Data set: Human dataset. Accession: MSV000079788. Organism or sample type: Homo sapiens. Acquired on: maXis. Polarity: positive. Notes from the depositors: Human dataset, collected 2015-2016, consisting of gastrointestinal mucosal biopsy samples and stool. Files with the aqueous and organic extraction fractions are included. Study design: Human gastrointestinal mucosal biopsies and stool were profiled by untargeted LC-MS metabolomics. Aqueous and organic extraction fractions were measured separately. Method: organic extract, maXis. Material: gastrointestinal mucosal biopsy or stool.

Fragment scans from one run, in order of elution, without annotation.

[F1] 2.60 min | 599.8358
m/z,int
127.0857,63.7
141.0647,30.6
147.1123,32.9
155.0818,75.3
169.1330,49.5
197.1280,33.1
198.0859,48.8
217.0813,30.0
248.1603,74.4
330.1651,34.6
413.2011,44.7
492.2906,100.0
492.7909,61.6
526.2840,37.7

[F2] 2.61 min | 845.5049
m/z,int
244.1271,7.2
313.1485,10.5
331.1599,7.3
331.2355,16.3
343.2010,8.1
402.2681,11.0
416.2486,7.7
487.2445,8.1
515.2797,15.6
516.2878,7.5
568.3029,8.4
586.3246,10.6
587.3160,7.3
845.5046,100.0

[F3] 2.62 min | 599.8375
m/z,int
127.0873,86.2
129.1031,58.2
141.0656,60.1
155.0819,100.0
169.1337,77.4
197.1296,57.0
198.0864,54.1
217.0808,72.2
248.1604,94.7
330.1653,48.4
413.2014,80.6
492.2912,80.5
492.7916,62.8
526.2855,48.4

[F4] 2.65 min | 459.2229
m/z,int
110.0702,100.0
120.0798,63.2
129.1007,15.7
136.0742,96.0
147.1117,17.2
162.0990,20.4
166.0592,26.6
192.0995,32.7
207.1219,15.9
235.1160,47.3
237.1208,52.2
257.1355,25.2
285.1312,23.8
400.1564,16.4

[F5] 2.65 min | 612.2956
m/z,int
101.0694,12.8
110.0704,40.8
120.0792,23.1
136.0738,36.4
147.1106,15.6
166.0606,25.5
192.1007,14.9
207.1201,13.1
235.1158,23.0
237.1201,100.0
238.1237,14.8
265.1136,30.2
400.1559,18.2
589.3255,13.7

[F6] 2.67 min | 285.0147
m/z,int
92.0479,14.0
93.0498,2.7
108.0426,100.0
109.0466,5.9
130.0139,13.5
132.0100,3.7
156.0083,92.5
157.0102,5.4
158.0042,2.8
184.0707,2.8
191.9582,1.2
219.0377,2.2
285.0114,1.7

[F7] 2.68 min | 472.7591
m/z,int
101.0708,38.4
120.0788,52.1
129.0996,36.1
143.1145,60.2
156.0070,51.4
158.0885,42.9
169.1293,100.0
175.1152,68.4
181.0934,29.6
197.1253,54.1
231.1085,35.4
242.1438,51.2
428.2492,71.1
446.2542,45.6

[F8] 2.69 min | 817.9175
m/z,int
183.1449,40.2
211.1389,33.2
241.0783,40.9
260.0901,24.0
282.1745,40.5
342.1220,100.0
360.1338,45.5
413.1571,81.6
414.1608,26.5
431.1674,56.0
444.2339,52.6
445.2471,25.1
612.3197,50.9
641.2975,23.9

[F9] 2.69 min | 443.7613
m/z,int
129.1001,47.0
147.1100,42.4
157.1310,30.0
172.0681,52.3
173.1254,67.1
183.1086,35.9
185.1250,34.8
201.1188,100.0
223.1010,26.5
240.1257,27.5
260.1892,34.8
272.1543,59.5
331.2271,24.8
402.2604,27.6

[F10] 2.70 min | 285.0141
m/z,int
92.0476,15.1
93.0511,2.3
108.0423,100.0
109.0444,5.6
130.0132,13.6
132.0104,3.5
156.0076,82.9
157.0101,5.3
158.0033,2.4
184.0698,2.4
191.9576,1.1
219.0361,1.3
285.0144,1.4

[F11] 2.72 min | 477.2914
m/z,int
127.0825,13.4
129.0988,16.0
155.0768,54.0
187.0651,12.4
199.1747,100.0
200.1787,13.6
218.1436,25.2
227.1685,58.2
256.1213,22.3
284.1161,96.9
285.1180,14.0
331.2232,13.4
369.2011,17.5
397.1962,33.0

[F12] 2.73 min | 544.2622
m/z,int
120.0782,51.5
147.1076,52.9
156.0073,98.6
203.1112,100.0
204.1151,42.7
248.1509,66.5
267.1068,81.9
285.0118,56.2
287.0103,45.9
295.1002,40.8
344.1843,40.0
349.1955,58.6
446.2499,59.7
512.2570,36.6

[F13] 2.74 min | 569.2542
m/z,int
92.0478,1.3
108.0419,8.9
110.0683,1.2
130.0131,1.9
156.0076,100.0
157.0095,5.7
158.0028,3.3
237.1156,2.3
285.0129,81.2
286.0154,7.4
287.0095,21.7
288.0122,1.6

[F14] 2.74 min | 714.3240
m/z,int
120.0770,28.1
136.0724,65.7
156.0048,36.5
175.1157,35.7
187.1381,100.0
215.1330,43.8
221.0879,26.8
280.1199,64.0
284.1133,26.1
285.0120,40.5
314.1613,24.4
332.0967,28.1
486.2410,53.9
487.2387,24.5

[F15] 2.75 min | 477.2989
m/z,int
129.1004,15.5
130.0850,13.7
147.1108,21.5
155.0798,83.1
199.1775,90.0
218.1472,27.4
227.1716,43.0
256.1259,18.5
284.1200,100.0
285.1238,15.1
331.2276,16.8
369.2077,23.3
397.2024,41.6
468.2405,12.8

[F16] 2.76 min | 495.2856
m/z,int
108.0440,28.3
120.0799,100.0
121.0814,25.8
129.1018,68.9
171.1108,30.6
186.1185,25.8
199.0681,24.8
215.1354,32.7
219.1482,57.7
226.0746,28.1
233.1615,39.6
243.1296,41.5
261.1559,30.4
271.1722,25.6

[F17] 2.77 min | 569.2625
m/z,int
108.0442,31.5
110.0704,47.1
156.0098,100.0
195.0823,20.6
235.1125,28.4
237.1206,30.5
239.1209,21.7
279.1143,36.4
285.0176,79.4
313.1557,63.1
322.1207,21.8
327.1740,23.0
328.1580,26.5
341.1469,22.7

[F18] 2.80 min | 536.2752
m/z,int
104.0520,19.0
120.0800,63.5
171.1105,15.2
181.0954,16.9
206.0976,50.9
233.1609,15.9
248.1568,36.1
251.1178,100.0
279.1127,22.0
282.1411,16.6
330.1755,13.1
349.2017,17.1
446.2539,55.6
447.2584,13.0

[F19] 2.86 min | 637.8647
m/z,int
129.1030,25.8
136.0759,25.3
171.1480,16.4
175.1197,38.2
199.1796,79.8
200.1814,29.3
213.1575,18.8
227.1749,100.0
228.1774,20.6
256.1405,25.0
326.2433,42.1
337.1213,16.8
385.1848,18.2
602.0189,20.1

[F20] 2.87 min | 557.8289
m/z,int
102.0670,38.5
110.0725,26.7
124.0795,34.9
129.0999,21.0
133.0856,100.0
144.0775,21.3
155.0994,27.6
159.0881,20.8
166.0886,23.7
177.1106,79.7
183.1134,25.1
251.0970,24.7
261.1562,22.2
442.2570,23.1

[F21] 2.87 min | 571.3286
m/z,int
120.0807,17.1
133.0858,100.0
144.0765,17.6
159.0768,19.1
166.0883,29.5
177.1114,42.9
183.1140,18.2
184.1125,16.7
212.1057,27.6
239.1536,17.2
245.0640,17.7
281.1145,19.4
330.1280,20.5
569.3032,17.6

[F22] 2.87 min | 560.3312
m/z,int
102.0683,71.9
124.0799,55.5
129.1004,33.2
133.0854,97.1
145.0955,41.2
155.0972,43.8
157.1149,33.2
166.0901,46.7
168.0009,32.5
177.1097,44.2
200.1379,36.5
209.0451,35.0
261.1581,100.0
370.1965,32.5

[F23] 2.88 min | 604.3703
m/z,int
102.0691,49.9
111.0751,10.0
124.0817,29.9
131.0730,10.1
133.0876,100.0
144.0801,14.2
155.1010,13.3
166.0911,10.2
177.1147,48.8
199.1275,9.0
221.1433,12.0
261.1598,9.1
601.3327,10.0
601.8314,9.6

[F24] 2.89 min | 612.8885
m/z,int
102.0690,19.2
124.0819,15.8
129.1034,11.5
133.0884,100.0
144.0782,32.6
155.1017,21.8
166.0918,24.8
177.1149,79.7
199.1284,11.7
215.1452,11.0
221.1420,25.3
265.1685,12.9
267.0489,11.2
323.1538,11.5

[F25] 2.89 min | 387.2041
m/z,int
123.0463,10.3
123.0851,8.1
179.1033,17.6
181.0851,26.1
183.0651,50.6
195.1002,15.9
199.1344,9.8
225.0782,9.8
235.1160,10.3
239.0972,9.2
255.1223,100.0
256.1281,9.7
313.1668,7.8
387.2031,53.3

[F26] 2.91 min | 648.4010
m/z,int
102.0693,28.8
124.0859,16.2
129.1031,16.7
133.0880,100.0
144.0804,22.6
146.0977,31.9
155.1016,29.1
166.0917,16.7
177.1163,55.4
188.1070,12.8
221.1432,18.0
227.1137,9.5
233.1020,9.9
283.1803,11.0

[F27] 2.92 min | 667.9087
m/z,int
102.0695,24.3
124.0831,18.1
131.0752,10.5
133.0883,100.0
134.0912,10.4
144.0790,28.6
146.0960,12.5
155.1020,29.9
166.0964,19.2
177.1152,46.6
178.1198,9.8
188.1059,19.8
210.1219,11.9
221.1399,33.2

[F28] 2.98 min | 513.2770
m/z,int
102.0666,39.7
124.0792,51.2
133.0810,100.0
139.0002,27.9
160.0366,28.7
166.0850,33.6
177.1064,86.8
181.0738,39.9
189.0369,32.1
231.0893,28.2
325.1471,34.3
437.2243,45.8
481.2497,30.6
511.5883,41.9

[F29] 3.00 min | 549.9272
m/z,int
102.0554,35.4
111.0599,12.1
124.0653,49.7
131.0538,10.2
133.0702,100.0
144.0577,20.5
146.0742,12.3
155.0816,9.3
159.0796,9.6
166.0692,13.3
177.0899,50.8
188.0799,9.2
281.1143,8.1
507.2097,10.4

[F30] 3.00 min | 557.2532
m/z,int
102.0554,55.9
111.0589,17.9
124.0650,25.6
130.0316,24.0
133.0701,100.0
144.0598,20.7
146.0728,39.0
155.0792,19.0
166.0688,39.3
177.0897,90.7
188.0814,17.8
210.0942,25.9
221.1121,20.5
228.1485,19.8
